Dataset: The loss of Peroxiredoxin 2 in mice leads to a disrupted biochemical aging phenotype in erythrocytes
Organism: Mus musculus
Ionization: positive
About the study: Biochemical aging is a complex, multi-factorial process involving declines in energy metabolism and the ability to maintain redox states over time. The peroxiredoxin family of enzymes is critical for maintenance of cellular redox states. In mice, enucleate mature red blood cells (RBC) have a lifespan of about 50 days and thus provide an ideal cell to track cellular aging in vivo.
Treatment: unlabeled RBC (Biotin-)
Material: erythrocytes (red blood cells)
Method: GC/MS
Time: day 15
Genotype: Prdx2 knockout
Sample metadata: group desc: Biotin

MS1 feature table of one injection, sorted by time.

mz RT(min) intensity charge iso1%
226.7 3.03 1.0e5 - -
229.4 3.03 6.3e4 - -
252.7 3.05 2.8e5 - -
217.0 3.06 2.9e5 - -
209.0 3.06 1.8e5 1 11
215.3 3.06 1.4e5 - -
210.3 3.06 7.2e4 - -
283.2 3.06 6.4e4 - -
240.8 3.08 1.1e5 - -
143.5 3.09 1.1e5 - -
162.2 3.09 7.9e4 - -
206.7 3.10 2.3e5 - -
128.4 3.10 6.8e4 - -
184.4 3.10 1.1e5 - -
160.2 3.10 7.8e4 - -
96.0 3.11 1.0e5 - -
282.2 3.11 7.3e4 - -
166.4 3.11 6.5e4 - -
206.3 3.12 1.4e5 - -
143.1 3.12 1.3e5 - -
165.0 3.12 7.1e4 - -
98.0 3.12 6.8e4 - -
129.0 3.12 1.6e5 - -
128.3 3.12 1.3e5 - -
142.2 3.13 7.7e4 - -
283.2 3.14 6.7e4 - -
150.2 3.15 2.2e5 - -
185.9 3.15 9.5e4 - -
132.9 3.17 1.5e5 - -
99.2 3.18 8.0e4 - -
221.0 3.18 7.6e4 - -
98.2 3.18 1.1e5 - -
101.9 3.18 8.1e4 - -
151.1 3.18 2.6e5 - -
66.7 3.18 1.6e5 - -
92.1 3.18 1.1e5 - -
150.1 3.18 1.0e5 - -
64.9 3.18 9.6e4 - -
179.2 3.18 9.4e4 - -
107.1 3.18 8.6e4 - -
118.8 3.18 8.0e4 - -
122.7 3.18 7.4e4 - -
98.9 3.18 7.2e4 - -
183.1 3.19 2.7e5 1 23
145.4 3.19 2.6e5 - -
52.1 3.19 2.5e5 - -
182.1 3.19 2.4e5 - -
116.9 3.19 2.3e5 - -
137.0 3.19 2.2e5 - -
115.0 3.19 2.0e5 - -
95.1 3.19 2.0e5 - -
139.1 3.19 1.6e5 1 13
256.9 3.19 1.5e5 - -
117.5 3.19 1.1e5 - -
54.1 3.19 1.1e5 - -
179.8 3.19 9.3e4 - -
144.4 3.19 8.3e4 - -
80.5 3.19 8.3e4 - -
94.1 3.19 7.0e4 - -
145.0 3.19 1.5e5 - -
60.1 3.20 2.1e5 - -
88.1 3.20 1.7e5 - -
282.1 3.20 1.1e5 - -
119.3 3.20 1.1e5 - -
50.5 3.21 7.9e4 - -
120.6 3.22 7.0e4 - -
280.7 3.22 1.3e5 - -
96.0 3.22 8.8e4 - -
242.4 3.22 8.0e4 - -
95.0 3.22 6.6e4 - -
282.1 3.23 1.3e5 - -
66.0 3.25 1.4e5 - -
206.2 3.25 9.0e4 - -
52.1 3.25 7.6e4 - -
68.1 3.25 9.4e4 - -
97.1 3.27 1.2e5 - -
209.3 3.27 8.8e4 - -
79.1 3.28 7.3e4 - -
149.1 3.28 2.0e5 - -
153.0 3.29 2.5e5 1 10
95.0 3.29 2.5e5 - -
92.9 3.29 2.5e5 - -
117.0 3.29 2.2e5 - -
150.2 3.29 8.5e4 - -
158.1 3.29 7.8e4 - -
61.0 3.29 7.3e4 - -
55.1 3.30 1.2e5 - -
145.1 3.30 1.2e5 - -
68.3 3.30 8.8e4 - -
83.1 3.30 7.6e4 - -
143.1 3.30 1.0e5 - -
54.2 3.30 1.0e5 - -
114.2 3.30 7.3e4 - -
101.1 3.30 7.1e4 - -
115.1 3.30 1.3e5 - -
142.8 3.30 1.0e5 - -
88.1 3.31 1.3e5 - -
62.7 3.31 9.7e4 - -
257.3 3.31 7.2e4 - -
280.3 3.31 7.0e4 - -
60.0 3.31 6.6e4 - -
131.5 3.31 7.1e4 - -
100.1 3.32 2.6e5 - -
196.0 3.32 1.2e5 - -
90.0 3.32 1.1e5 - -
119.2 3.32 9.4e4 - -
267.1 3.33 7.5e4 - -
145.8 3.35 7.8e4 - -
99.1 3.35 1.7e5 - -
104.0 3.35 1.5e5 - -
78.3 3.36 7.5e4 - -
86.4 3.38 2.8e5 - -
133.0 3.38 2.5e5 - -
189.2 3.38 2.3e5 - -
67.0 3.38 1.5e5 - -
187.2 3.38 1.2e5 - -
194.2 3.38 7.7e4 - -
202.3 3.38 6.7e4 - -
52.2 3.38 1.4e5 - -
115.0 3.38 1.3e5 - -
65.3 3.38 1.2e5 - -
51.2 3.38 1.0e5 - -
280.1 3.38 7.5e4 - -
113.0 3.38 1.0e5 - -
200.3 3.38 7.8e4 - -
283.2 3.38 7.4e4 - -
63.1 3.39 9.9e4 - -
120.2 3.39 2.0e5 - -
84.1 3.39 1.7e5 - -
53.2 3.40 1.2e5 - -
141.6 3.40 9.1e4 - -
157.4 3.41 2.2e5 - -
205.6 3.41 6.5e4 - -
64.3 3.41 2.4e5 - -
67.0 3.41 1.6e5 - -
141.1 3.41 1.5e5 - -
88.1 3.41 1.3e5 - -
51.2 3.41 1.0e5 - -
96.1 3.41 7.6e4 - -
155.7 3.41 7.2e4 - -
99.1 3.42 1.8e5 - -
85.1 3.42 1.8e5 - -
53.0 3.42 1.7e5 - -
133.1 3.42 1.2e5 - -
113.0 3.42 1.0e5 - -
97.9 3.42 9.2e4 - -
89.0 3.42 8.2e4 - -
129.2 3.42 7.9e4 - -
114.0 3.42 1.0e5 - -
206.7 3.42 2.3e5 - -
267.1 3.43 1.4e5 1 30
194.1 3.44 7.5e4 - -
87.2 3.45 9.4e4 - -
127.9 3.45 8.3e4 - -
194.3 3.45 6.9e4 - -
93.1 3.45 6.7e4 - -
128.8 3.45 9.0e4 - -
283.2 3.45 7.3e4 - -
241.2 3.47 8.4e4 - -
79.2 3.48 6.3e4 - -
209.0 3.49 1.0e5 1 23
208.1 3.49 2.0e5 - -
205.3 3.49 6.6e4 - -
133.1 3.50 1.1e5 - -
209.2 3.50 9.2e4 1 25
194.2 3.50 7.1e4 - -
159.1 3.50 7.1e4 - -
98.1 3.50 2.2e5 - -
206.6 3.50 1.7e5 - -
88.1 3.50 1.6e5 - -
51.1 3.50 1.3e5 - -
158.2 3.50 2.4e5 - -
132.1 3.50 2.2e5 - -
129.0 3.50 2.2e5 - -
169.9 3.50 1.6e5 - -
128.3 3.50 1.6e5 - -
103.1 3.50 1.4e5 - -
65.2 3.50 1.4e5 - -
171.1 3.51 2.4e5 - -
84.1 3.51 1.6e5 - -
68.5 3.51 1.3e5 - -
97.2 3.51 9.7e4 - -
169.2 3.51 8.3e4 - -
110.8 3.51 1.1e5 - -
221.2 3.51 9.0e4 - -
53.1 3.52 1.9e5 - -
96.0 3.52 1.0e5 - -
237.2 3.52 7.1e4 - -
52.0 3.52 1.4e5 - -
52.2 3.52 1.0e5 - -
67.0 3.52 7.9e4 - -
50.5 3.53 7.4e4 - -
178.2 3.54 2.7e5 - -
149.5 3.54 7.3e4 - -
160.9 3.54 6.6e4 - -
161.4 3.54 7.7e4 - -
179.2 3.54 6.6e4 - -
96.0 3.55 1.4e5 - -
78.9 3.55 1.0e5 - -
283.1 3.55 7.5e4 - -
